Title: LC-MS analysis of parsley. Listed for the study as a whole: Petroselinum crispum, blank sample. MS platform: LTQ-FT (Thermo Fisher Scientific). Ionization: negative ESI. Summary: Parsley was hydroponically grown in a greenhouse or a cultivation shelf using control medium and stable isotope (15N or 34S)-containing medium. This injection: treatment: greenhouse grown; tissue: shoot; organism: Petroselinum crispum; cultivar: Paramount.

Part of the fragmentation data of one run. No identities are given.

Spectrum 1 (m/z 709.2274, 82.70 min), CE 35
[279.114, 7]
[283.814, 3]
[458.951, 5]
[471.277, 100]
[475.253, 3]
[476.788, 8]
[496.361, 3]
[515.074, 63]
[537.458, 4]
[691.480, 13]

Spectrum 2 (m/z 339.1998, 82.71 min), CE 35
[169.994, 8]
[182.915, 100]
[183.982, 6]
[197.117, 8]
[198.005, 3]
[225.170, 3]
[239.183, 4]
[277.230, 2]
[295.282, 4]
[321.327, 13]

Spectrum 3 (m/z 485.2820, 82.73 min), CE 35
[280.152, 43]
[421.363, 44]
[427.253, 7]
[428.317, 26]
[429.326, 32]
[430.237, 7]
[455.339, 6]
[469.388, 100]
[470.334, 55]
[471.318, 8]

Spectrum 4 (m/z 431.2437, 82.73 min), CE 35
[145.086, 100]
[163.043, 5]
[267.205, 1]
[269.162, 4]
[285.301, 8]
[387.390, 1]
[413.380, 4]

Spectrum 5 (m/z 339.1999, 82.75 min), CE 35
[170.027, 7]
[183.009, 100]
[184.013, 9]
[197.058, 7]
[198.108, 3]
[225.126, 4]
[239.216, 4]
[275.254, 7]
[295.221, 5]
[321.273, 14]

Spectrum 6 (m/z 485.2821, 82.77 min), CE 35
[280.176, 45]
[421.382, 46]
[422.439, 10]
[427.401, 8]
[428.256, 24]
[429.347, 38]
[430.421, 6]
[469.297, 100]
[470.317, 62]
[471.364, 10]

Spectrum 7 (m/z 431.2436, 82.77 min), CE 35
[144.971, 100]
[146.005, 17]
[163.035, 3]
[164.053, 1]
[285.281, 6]
[286.169, 2]
[413.390, 2]

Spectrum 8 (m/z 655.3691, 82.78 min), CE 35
[187.119, 7]
[249.198, 7]
[253.118, 1]
[261.192, 2]
[405.284, 22]
[423.367, 100]
[609.414, 2]
[636.404, 1]
[637.342, 2]

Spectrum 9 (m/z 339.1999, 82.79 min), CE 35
[170.037, 8]
[183.016, 100]
[184.022, 11]
[196.957, 10]
[197.915, 3]
[225.084, 5]
[239.176, 4]
[279.347, 3]
[295.247, 6]
[321.301, 12]

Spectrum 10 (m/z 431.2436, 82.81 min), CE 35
[144.981, 100]
[146.048, 9]
[163.043, 3]
[285.250, 6]
[413.260, 2]

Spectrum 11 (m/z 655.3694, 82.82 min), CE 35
[187.120, 6]
[249.285, 5]
[253.122, 2]
[261.115, 2]
[405.266, 26]
[423.215, 100]
[493.315, 1]
[611.585, 1]
[637.404, 3]

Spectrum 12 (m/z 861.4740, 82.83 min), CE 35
[260.176, 38]
[277.346, 6]
[303.338, 13]
[321.301, 100]
[539.529, 5]
[583.230, 8]
[655.473, 5]
[656.432, 15]
[815.310, 27]
[843.407, 92]

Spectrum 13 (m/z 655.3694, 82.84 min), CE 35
[187.089, 6]
[188.082, 3]
[249.065, 4]
[250.285, 7]
[405.294, 26]
[406.335, 15]
[423.253, 100]
[424.311, 66]
[610.399, 2]
[638.026, 3]

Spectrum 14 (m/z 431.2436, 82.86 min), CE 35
[144.990, 100]
[146.010, 9]
[163.012, 4]
[285.188, 6]
[413.337, 2]

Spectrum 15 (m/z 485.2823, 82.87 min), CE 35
[280.159, 33]
[281.174, 18]
[421.456, 16]
[422.416, 34]
[428.398, 17]
[429.292, 30]
[430.289, 24]
[469.267, 37]
[470.370, 100]
[471.393, 41]

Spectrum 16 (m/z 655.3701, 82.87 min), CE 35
[187.121, 5]
[249.299, 5]
[252.955, 1]
[261.227, 3]
[405.143, 29]
[423.295, 100]
[493.472, 1]
[609.448, 1]
[611.472, 1]
[637.197, 4]

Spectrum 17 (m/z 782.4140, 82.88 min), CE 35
[236.162, 60]
[249.132, 62]
[498.228, 10]
[516.342, 26]
[588.520, 4]
[695.285, 10]
[730.405, 5]
[738.328, 7]
[748.378, 100]
[764.480, 5]

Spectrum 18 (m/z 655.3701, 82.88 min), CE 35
[187.139, 5]
[187.927, 4]
[249.316, 8]
[250.258, 4]
[405.285, 20]
[406.208, 22]
[423.182, 99]
[424.230, 100]
[610.406, 6]
[638.290, 6]

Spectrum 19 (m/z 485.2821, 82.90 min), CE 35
[280.148, 41]
[281.231, 22]
[421.404, 24]
[422.429, 36]
[428.311, 19]
[429.315, 40]
[430.276, 26]
[469.241, 55]
[470.300, 100]
[471.330, 38]

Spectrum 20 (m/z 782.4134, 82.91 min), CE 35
[236.225, 54]
[249.255, 31]
[253.066, 8]
[498.205, 6]
[506.434, 5]
[516.313, 10]
[695.342, 6]
[746.352, 6]
[748.498, 100]
[764.264, 6]

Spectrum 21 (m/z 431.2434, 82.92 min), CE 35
[145.013, 100]
[145.948, 56]
[147.052, 11]
[163.004, 4]
[164.044, 3]
[285.170, 4]
[286.316, 8]
[387.093, 2]
[414.284, 3]
[415.418, 4]

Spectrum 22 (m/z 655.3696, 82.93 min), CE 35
[250.262, 4]
[253.153, 3]
[261.199, 4]
[405.273, 22]
[406.289, 11]
[423.248, 100]
[424.261, 54]
[572.093, 3]
[638.469, 3]
[639.269, 3]

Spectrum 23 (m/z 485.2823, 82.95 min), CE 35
[280.129, 37]
[281.121, 19]
[421.426, 22]
[422.390, 34]
[428.307, 22]
[429.320, 40]
[430.285, 25]
[469.238, 52]
[470.344, 100]
[471.368, 37]

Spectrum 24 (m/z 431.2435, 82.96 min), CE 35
[145.001, 100]
[146.047, 60]
[146.932, 13]
[163.038, 4]
[164.070, 2]
[285.219, 3]
[286.278, 6]
[287.324, 2]
[387.214, 3]
[389.216, 2]

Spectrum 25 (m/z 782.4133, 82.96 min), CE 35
[236.192, 50]
[249.234, 40]
[452.206, 8]
[498.478, 5]
[516.264, 16]
[559.222, 5]
[654.454, 4]
[695.337, 5]
[748.522, 100]
[764.399, 10]

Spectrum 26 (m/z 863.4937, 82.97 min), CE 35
[321.339, 85]
[322.386, 100]
[485.478, 58]
[595.040, 44]
[775.379, 83]
[788.441, 54]
[817.530, 38]
[819.185, 78]
[843.189, 43]
[845.744, 79]

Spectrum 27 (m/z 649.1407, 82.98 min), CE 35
[238.303, 3]
[485.547, 2]
[523.572, 1]
[531.602, 2]
[533.220, 2]
[587.446, 4]
[602.125, 2]
[603.213, 3]
[605.289, 100]
[631.232, 3]

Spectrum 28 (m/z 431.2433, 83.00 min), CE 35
[144.978, 100]
[145.995, 56]
[147.043, 7]
[163.049, 4]
[164.020, 2]
[285.287, 4]
[286.292, 6]
[287.293, 1]
[414.349, 3]
[415.280, 1]

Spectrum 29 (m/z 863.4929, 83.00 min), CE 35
[537.825, 24]
[545.931, 22]
[564.340, 27]
[722.817, 22]
[747.269, 40]
[758.387, 42]
[817.655, 54]
[842.997, 96]
[845.464, 100]
[846.532, 35]

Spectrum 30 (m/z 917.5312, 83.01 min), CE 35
[337.214, 7]
[338.265, 5]
[339.219, 49]
[484.422, 12]
[485.266, 61]
[748.815, 5]
[754.637, 6]
[770.565, 23]
[771.411, 100]
[873.053, 4]
